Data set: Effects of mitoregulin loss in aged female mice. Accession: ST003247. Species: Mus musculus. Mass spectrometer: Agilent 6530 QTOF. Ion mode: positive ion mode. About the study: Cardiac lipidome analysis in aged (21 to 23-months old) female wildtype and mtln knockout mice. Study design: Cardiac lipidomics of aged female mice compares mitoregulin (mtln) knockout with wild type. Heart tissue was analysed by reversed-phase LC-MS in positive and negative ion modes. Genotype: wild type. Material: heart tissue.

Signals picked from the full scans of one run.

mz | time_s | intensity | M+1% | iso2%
124.087 | 265 | 2.2e3 | - | -
113.131 | 266 | 3.8e3 | - | -
458.403 | 266 | 3.8e3 | - | -
447.308 | 266 | 2.3e3 | - | -
689.625 | 266 | 1.8e3 | - | -
111.117 | 267 | 2.2e4 | 10 | -
125.133 | 267 | 1.9e4 | 11 | -
139.148 | 267 | 1.7e4 | 12 | -
641.596 | 267 | 1.5e4 | 42 | 10
153.164 | 267 | 1.4e4 | 14 | -
167.179 | 267 | 1.4e4 | 14 | -
181.195 | 267 | 1.4e4 | 15 | -
316.320 | 267 | 1.3e4 | 24 | -
666.640 | 267 | 1.3e4 | 45 | -
195.211 | 267 | 1.3e4 | 15 | -
625.623 | 267 | 9.3e3 | 43 | -
209.226 | 267 | 9.1e3 | - | -
183.210 | 267 | 4.5e3 | - | -
223.242 | 267 | 4.3e3 | - | -
456.438 | 267 | 3.1e3 | 34 | -
395.294 | 267 | 3.0e3 | - | -
394.366 | 267 | 3.0e3 | 41 | -
100.112 | 267 | 2.8e3 | - | -
426.391 | 267 | 2.4e3 | - | -
672.647 | 267 | 2.2e3 | 41 | -
197.226 | 267 | 1.9e3 | - | -
169.195 | 267 | 1.9e3 | - | -
127.148 | 267 | 1.9e3 | - | -
155.179 | 267 | 1.8e3 | - | -
141.163 | 267 | 1.7e3 | - | -
363.345 | 267 | 1.0e4 | 24 | -
355.321 | 267 | 6.3e3 | - | -
295.300 | 267 | 5.1e3 | 23 | -
327.337 | 267 | 3.1e3 | - | -
402.393 | 267 | 3.1e3 | - | -
444.439 | 267 | 2.8e3 | - | -
442.417 | 268 | 2.0e3 | - | -
805.486 | 269 | 4.7e3 | - | -
635.493 | 269 | 4.3e3 | - | -
540.366 | 269 | 3.7e3 | - | -
348.326 | 269 | 2.9e3 | - | -
804.470 | 270 | 8.7e3 | - | -
806.470 | 270 | 6.1e3 | 44 | 27
402.739 | 270 | 4.5e3 | 53 | -
217.104 | 270 | 4.3e3 | - | -
403.739 | 270 | 3.7e3 | - | -
628.195 | 270 | 5.2e3 | 55 | 45
283.176 | 271 | 4.0e3 | - | -
690.600 | 271 | 3.5e3 | 41 | -
480.388 | 271 | 3.1e3 | - | -
449.289 | 271 | 2.2e3 | - | -
489.319 | 271 | 1.7e3 | - | -
882.576 | 272 | 3.1e3 | 47 | 29
795.511 | 272 | 1.7e3 | - | -
376.342 | 272 | 1.7e4 | 27 | -
365.324 | 272 | 5.9e3 | 30 | -
140.068 | 272 | 3.6e3 | - | -
742.632 | 272 | 3.0e3 | 34 | -
341.307 | 272 | 2.9e3 | - | -
747.586 | 272 | 2.7e3 | 46 | -
450.428 | 272 | 2.6e3 | - | -
723.632 | 272 | 2.5e3 | 52 | -
846.562 | 272 | 1.8e3 | 61 | -
342.326 | 272 | 1.7e3 | - | -
796.518 | 272 | 1.7e3 | - | -
254.212 | 273 | 7.6e3 | - | -
452.313 | 273 | 2.9e3 | 41 | -
113.127 | 273 | 2.7e3 | - | -
255.232 | 273 | 2.4e3 | - | -
397.279 | 273 | 1.9e3 | - | -
504.346 | 273 | 1.6e3 | - | -
501.462 | 274 | 1.1e4 | 37 | -
515.477 | 274 | 5.3e3 | 39 | -
243.163 | 274 | 4.6e3 | - | -
459.412 | 274 | 2.8e3 | - | -
405.291 | 274 | 2.7e3 | - | -
272.222 | 274 | 2.5e3 | - | -
278.210 | 274 | 2.3e3 | - | -
538.424 | 274 | 2.2e3 | - | -
564.424 | 274 | 2.1e3 | - | -
113.023 | 274 | 1.8e3 | - | -
442.389 | 275 | 4.3e3 | - | -
131.034 | 275 | 4.1e3 | - | -
456.403 | 275 | 2.2e3 | - | -
875.541 | 275 | 9.0e3 | 91 | -
377.268 | 275 | 8.3e3 | 21 | -
584.030 | 275 | 7.7e3 | 115 | -
645.629 | 275 | 3.8e3 | - | -
256.176 | 275 | 3.6e3 | - | -
646.646 | 275 | 2.4e3 | - | -
515.331 | 275 | 2.0e3 | - | -
724.461 | 275 | 1.7e3 | 109 | -
671.646 | 276 | 1.2e4 | 48 | 12
438.275 | 276 | 2.0e3 | 85 | -
438.524 | 276 | 1.7e3 | - | -
408.380 | 277 | 4.2e3 | - | -
319.301 | 277 | 3.2e3 | - | -
578.377 | 277 | 3.0e3 | - | -
578.432 | 277 | 2.7e3 | 38 | -
430.367 | 277 | 2.4e3 | - | -
384.781 | 277 | 2.1e3 | - | -
460.272 | 277 | 1.9e3 | - | -
767.612 | 277 | 4.0e3 | - | -
556.457 | 277 | 2.3e3 | - | -
537.371 | 277 | 1.7e3 | - | -
526.391 | 278 | 3.7e3 | - | -
384.319 | 278 | 2.5e3 | - | -
525.900 | 278 | 1.7e3 | - | -
721.357 | 280 | 9.4e3 | 59 | 24
758.449 | 280 | 1.7e3 | - | -
772.463 | 281 | 9.9e3 | 52 | 23
744.432 | 281 | 5.8e3 | 53 | 21
798.482 | 281 | 4.2e3 | 61 | -
565.303 | 281 | 3.5e3 | 45 | -
737.330 | 281 | 2.3e3 | 62 | 35
598.464 | 281 | 1.7e3 | 43 | -
395.256 | 282 | 3.8e3 | 24 | -
459.416 | 282 | 3.6e3 | 31 | -
444.404 | 282 | 3.5e3 | 45 | -
720.419 | 282 | 2.6e3 | - | -
115.039 | 282 | 2.4e3 | - | -
593.441 | 282 | 1.9e3 | 74 | -
133.050 | 282 | 1.8e3 | - | -
436.340 | 282 | 2.3e4 | 28 | 6
256.226 | 282 | 2.1e4 | 18 | -
501.462 | 282 | 1.3e4 | 35 | -
272.221 | 282 | 8.8e3 | 18 | -
254.210 | 282 | 7.0e3 | - | -
452.314 | 282 | 4.8e3 | 31 | -
361.267 | 282 | 3.4e3 | - | -
769.559 | 282 | 3.1e3 | 53 | -
239.218 | 282 | 2.2e3 | - | -
249.206 | 282 | 2.1e3 | - | -
571.431 | 282 | 1.9e3 | 51 | -
492.404 | 283 | 1.6e4 | 35 | -
515.479 | 283 | 9.5e3 | 36 | -
429.241 | 283 | 7.6e3 | 36 | 15
149.023 | 283 | 7.3e3 | - | -
803.540 | 283 | 4.6e3 | 61 | -
278.209 | 283 | 4.1e3 | - | -
113.131 | 283 | 3.9e3 | - | -
826.611 | 283 | 3.8e3 | 54 | -
466.461 | 283 | 3.1e3 | - | -
279.160 | 283 | 2.9e3 | - | -
464.373 | 283 | 2.9e3 | - | -
397.293 | 283 | 2.1e3 | - | -
460.278 | 283 | 1.6e3 | - | -
756.505 | 284 | 3.8e3 | - | -
514.483 | 285 | 1.4e4 | - | -
261.133 | 285 | 4.5e3 | - | -
384.774 | 285 | 2.0e3 | - | -
675.179 | 285 | 1.7e3 | - | -
674.927 | 285 | 1.7e3 | 59 | -
338.341 | 285 | 7.9e3 | 25 | -
555.509 | 285 | 1.8e3 | 46 | -
340.286 | 286 | 8.6e3 | 41 | -
679.563 | 286 | 5.6e3 | 58 | -
783.575 | 286 | 4.3e3 | 63 | -
458.421 | 287 | 2.0e4 | 34 | -
388.343 | 287 | 1.6e4 | 27 | 6
472.437 | 287 | 1.2e4 | 40 | 10
768.420 | 287 | 8.2e3 | 46 | 19
782.437 | 287 | 7.6e3 | 44 | 21
409.274 | 287 | 6.7e3 | 26 | 15
416.374 | 287 | 4.1e3 | 31 | -
763.609 | 287 | 4.1e3 | 49 | -
449.320 | 287 | 2.8e3 | - | -
408.381 | 287 | 2.8e3 | 40 | -
259.191 | 287 | 2.5e3 | - | -
129.055 | 287 | 1.8e3 | - | -
377.323 | 287 | 1.8e3 | - | -
698.341 | 287 | 1.8e4 | 43 | 14
434.319 | 287 | 6.1e3 | 53 | -
867.626 | 287 | 4.0e3 | 48 | 22
703.297 | 287 | 3.4e3 | 38 | -
430.373 | 287 | 2.4e3 | - | -
324.326 | 288 | 7.0e3 | 30 | -
354.336 | 289 | 4.2e3 | - | -
303.129 | 289 | 3.7e3 | 15 | -
368.425 | 289 | 3.3e3 | 32 | -
526.368 | 289 | 2.5e3 | - | -
665.545 | 289 | 2.2e3 | 50 | -
317.145 | 290 | 5.9e3 | 16 | -
588.446 | 290 | 2.6e3 | 36 | -
593.404 | 290 | 2.4e3 | 48 | -
427.283 | 290 | 1.9e3 | - | -
405.300 | 291 | 4.6e3 | - | -
104.134 | 291 | 4.3e3 | - | -
728.495 | 291 | 2.4e3 | - | -
570.445 | 292 | 1.7e3 | - | -
767.614 | 292 | 7.6e3 | 56 | -
384.313 | 292 | 5.9e3 | - | -
384.807 | 292 | 3.2e3 | - | -
812.568 | 294 | 2.0e3 | 48 | -
720.426 | 294 | 1.9e3 | 55 | -
826.583 | 294 | 1.3e4 | 53 | 19
621.311 | 294 | 1.1e4 | 33 | -
659.267 | 294 | 6.5e3 | 39 | 13
840.596 | 294 | 5.7e3 | 57 | 20
666.367 | 294 | 4.2e3 | 39 | -
684.468 | 294 | 3.6e3 | 44 | -
761.462 | 294 | 3.1e3 | 50 | 18
694.402 | 294 | 3.0e3 | - | -
795.575 | 294 | 2.5e3 | 52 | -
736.450 | 294 | 2.2e3 | 48 | -
227.204 | 294 | 1.8e3 | - | -
788.546 | 295 | 2.3e3 | 39 | -
793.509 | 295 | 1.8e3 | 45 | -
225.209 | 296 | 3.4e3 | - | -
422.398 | 296 | 3.1e3 | 36 | -
545.330 | 297 | 4.0e3 | 53 | -
628.478 | 297 | 3.6e3 | - | -
473.317 | 297 | 2.7e3 | 35 | -
1087.648 | 297 | 2.2e3 | 74 | 79
544.330 | 298 | 4.3e3 | 61 | -
560.424 | 298 | 3.7e3 | 53 | -
331.160 | 298 | 3.2e3 | - | -
574.437 | 298 | 3.1e3 | - | -
580.433 | 298 | 2.5e3 | 41 | -
239.223 | 299 | 2.9e3 | - | -
417.293 | 299 | 2.9e3 | - | -
263.179 | 299 | 2.2e3 | - | -
575.896 | 299 | 2.0e3 | - | -
211.192 | 299 | 1.7e3 | - | -
612.482 | 299 | 4.2e3 | 41 | 13
423.324 | 299 | 2.3e3 | - | -
678.425 | 300 | 3.6e3 | 121 | -
430.424 | 300 | 1.8e3 | - | -
1017.130 | 300 | 1.7e3 | 135 | -
384.775 | 300 | 1.6e3 | - | -
606.441 | 301 | 2.3e3 | 43 | -
479.394 | 301 | 1.7e3 | - | -
822.564 | 302 | 5.3e3 | 54 | -
374.360 | 302 | 3.1e3 | - | -
390.335 | 302 | 7.9e3 | - | -
368.353 | 302 | 7.0e3 | 28 | -
717.689 | 302 | 4.6e3 | 55 | -
757.679 | 302 | 3.6e3 | 60 | -
406.310 | 302 | 1.9e3 | - | -
427.254 | 303 | 1.0e4 | 36 | 21
590.434 | 303 | 8.4e3 | 40 | 11
576.418 | 303 | 8.2e3 | 41 | -
467.245 | 303 | 7.8e3 | 36 | 17
506.340 | 303 | 5.0e3 | 36 | -
489.314 | 303 | 4.8e3 | 36 | -
462.291 | 303 | 2.2e3 | 49 | -
745.569 | 303 | 1.7e3 | - | -
502.318 | 304 | 4.7e3 | 39 | -
478.391 | 304 | 4.6e3 | - | -
546.407 | 304 | 3.4e3 | - | -
307.336 | 304 | 2.6e3 | 29 | -
385.367 | 304 | 2.2e3 | - | -
367.356 | 304 | 1.9e3 | - | -
516.334 | 304 | 1.7e3 | - | -
702.213 | 304 | 4.4e3 | 62 | 53
476.325 | 304 | 3.6e3 | 29 | -
578.384 | 304 | 1.8e3 | - | -
420.323 | 304 | 1.7e3 | 40 | -
911.482 | 304 | 1.6e3 | 57 | -
884.544 | 305 | 1.7e4 | 58 | 19
642.437 | 305 | 5.1e3 | 45 | -
712.513 | 305 | 3.4e3 | 48 | -
889.500 | 305 | 3.4e3 | 64 | 22
562.408 | 305 | 2.5e3 | 45 | -
867.534 | 305 | 2.5e3 | - | -
385.274 | 305 | 1.7e3 | - | -
698.485 | 306 | 2.0e3 | - | -
623.645 | 307 | 4.1e3 | 52 | -
422.398 | 307 | 3.3e3 | 34 | -
694.468 | 307 | 2.1e3 | 62 | -
444.382 | 307 | 2.8e3 | 34 | -
425.446 | 308 | 4.2e3 | 31 | -
687.673 | 308 | 2.3e3 | 53 | -
705.688 | 308 | 1.7e3 | 53 | -
437.194 | 309 | 5.7e3 | - | -
319.336 | 310 | 1.0e4 | 29 | -
321.316 | 310 | 6.4e3 | 28 | -
1019.018 | 310 | 4.7e3 | 80 | 31
420.327 | 310 | 4.7e3 | - | -
140.068 | 310 | 4.4e3 | - | -
716.692 | 310 | 4.4e3 | 54 | 17
343.348 | 310 | 4.1e3 | - | -
693.386 | 311 | 6.9e3 | 57 | 18
767.612 | 312 | 4.2e3 | 48 | -
1006.660 | 312 | 3.4e3 | 73 | -
376.299 | 312 | 3.3e3 | 31 | -
419.323 | 312 | 1.4e4 | - | -
566.442 | 312 | 9.4e3 | 35 | 9
860.543 | 312 | 5.2e3 | 65 | 20
302.305 | 312 | 2.4e3 | - | -
484.327 | 313 | 1.8e3 | - | -
385.331 | 314 | 7.0e3 | 27 | -
526.381 | 314 | 1.9e3 | - | -
506.421 | 315 | 3.1e3 | 40 | -
672.769 | 315 | 1.9e3 | - | -
438.197 | 315 | 1.7e3 | - | -
606.473 | 316 | 2.4e3 | 41 | -
584.478 | 316 | 1.9e3 | 39 | -
240.150 | 316 | 1.7e3 | - | -
436.415 | 317 | 5.9e3 | 38 | -
458.398 | 317 | 4.0e3 | 32 | -
736.449 | 317 | 3.3e3 | 45 | -
750.466 | 317 | 3.1e3 | - | -
666.370 | 317 | 2.9e3 | 47 | -
408.310 | 317 | 2.1e3 | - | -
523.520 | 317 | 1.8e3 | 44 | -
578.377 | 317 | 1.8e3 | - | -
441.299 | 317 | 4.6e3 | 43 | -
656.483 | 317 | 4.0e3 | 42 | -
502.319 | 317 | 3.2e3 | 47 | -
743.587 | 317 | 2.2e3 | 53 | -
356.352 | 317 | 2.2e3 | 33 | -
757.600 | 317 | 2.0e3 | 49 | -
240.153 | 317 | 1.8e3 | - | -
836.545 | 318 | 1.0e4 | 54 | 19
841.503 | 318 | 2.5e3 | - | -
819.519 | 318 | 2.3e3 | - | -
826.541 | 319 | 4.2e3 | 58 | -
520.435 | 319 | 2.1e3 | 46 | -
321.351 | 319 | 1.8e3 | - | -
364.356 | 319 | 1.7e3 | - | -
694.469 | 320 | 1.9e4 | 45 | 13
421.364 | 320 | 5.4e3 | 34 | -
778.564 | 320 | 3.8e3 | 53 | -
764.547 | 321 | 9.0e3 | 55 | 17
413.267 | 321 | 2.7e3 | - | -
407.316 | 321 | 2.7e3 | - | -
481.876 | 321 | 6.1e3 | 65 | -
222.112 | 321 | 5.6e3 | - | -
698.485 | 321 | 2.4e3 | - | -
431.309 | 321 | 2.3e3 | - | -
795.645 | 321 | 2.2e3 | 57 | -
398.333 | 322 | 1.9e3 | - | -
665.141 | 322 | 1.9e3 | - | -
934.641 | 324 | 1.5e4 | 58 | 18
939.596 | 324 | 8.9e3 | 58 | 21
955.570 | 324 | 8.9e3 | 60 | 28
526.368 | 324 | 1.8e3 | - | -
575.904 | 326 | 3.3e3 | 63 | -
685.917 | 326 | 2.6e3 | 78 | -
687.428 | 326 | 1.9e3 | - | -
547.519 | 328 | 2.6e3 | 44 | 24
587.511 | 328 | 2.1e3 | 43 | -
436.414 | 329 | 4.9e3 | 42 | -
261.131 | 329 | 4.5e3 | - | -
458.396 | 329 | 4.5e3 | 40 | -
131.162 | 329 | 4.3e3 | - | -
537.535 | 329 | 2.0e3 | 40 | -
886.558 | 329 | 1.9e3 | - | -
433.363 | 329 | 9.0e3 | 34 | 6
523.520 | 329 | 2.3e3 | 39 | -
333.350 | 329 | 1.9e3 | - | -
541.263 | 330 | 1.3e4 | 48 | 24
557.237 | 330 | 3.0e3 | 41 | 34
519.281 | 330 | 2.2e3 | - | -
634.426 | 330 | 1.7e3 | - | -
670.468 | 331 | 1.7e4 | 46 | 17
740.546 | 331 | 8.6e3 | 52 | 15
336.261 | 331 | 5.1e3 | 55 | -
525.901 | 331 | 4.6e3 | - | -
331.160 | 331 | 4.1e3 | - | -
536.309 | 331 | 3.4e3 | 54 | 25
675.425 | 331 | 2.1e3 | 32 | -
1006.766 | 331 | 1.3e4 | 60 | 22
354.301 | 331 | 6.6e3 | 43 | -
303.129 | 331 | 4.8e3 | - | -
754.560 | 331 | 3.7e3 | 59 | 20
707.593 | 331 | 3.5e3 | 49 | 16
788.540 | 332 | 3.1e3 | 44 | 23
399.346 | 332 | 1.6e3 | - | -
554.442 | 333 | 4.5e3 | 31 | -
421.329 | 333 | 1.8e3 | 36 | -
665.139 | 334 | 2.8e3 | 37 | -
352.357 | 334 | 4.4e3 | 28 | -
852.555 | 335 | 1.6e4 | 61 | 19
350.341 | 335 | 4.8e3 | 27 | -
494.495 | 335 | 2.0e3 | 42 | -
822.483 | 336 | 1.8e4 | 51 | 23
448.337 | 336 | 3.9e3 | 66 | -
895.660 | 336 | 2.4e3 | 62 | 27
829.577 | 336 | 2.1e3 | 73 | 26
851.592 | 336 | 2.0e3 | - | -
696.484 | 337 | 1.3e4 | 47 | 13
317.144 | 337 | 7.1e3 | - | -
766.561 | 337 | 6.5e3 | 50 | 17
780.574 | 337 | 3.3e3 | - | -
239.223 | 337 | 3.1e3 | - | -
118.086 | 338 | 2.3e4 | - | -
186.058 | 338 | 1.2e4 | 16 | -
752.538 | 338 | 1.7e3 | - | -
217.104 | 339 | 4.5e3 | - | -
225.209 | 339 | 3.7e3 | - | -
867.630 | 339 | 1.3e4 | 56 | 16
434.321 | 339 | 7.8e3 | 52 | -
227.204 | 340 | 1.7e3 | - | -
526.366 | 341 | 2.0e3 | 32 | -
756.524 | 341 | 1.8e3 | 44 | -
173.078 | 341 | 1.8e3 | - | -
795.645 | 342 | 6.3e3 | 46 | -
398.327 | 342 | 3.8e3 | 54 | -
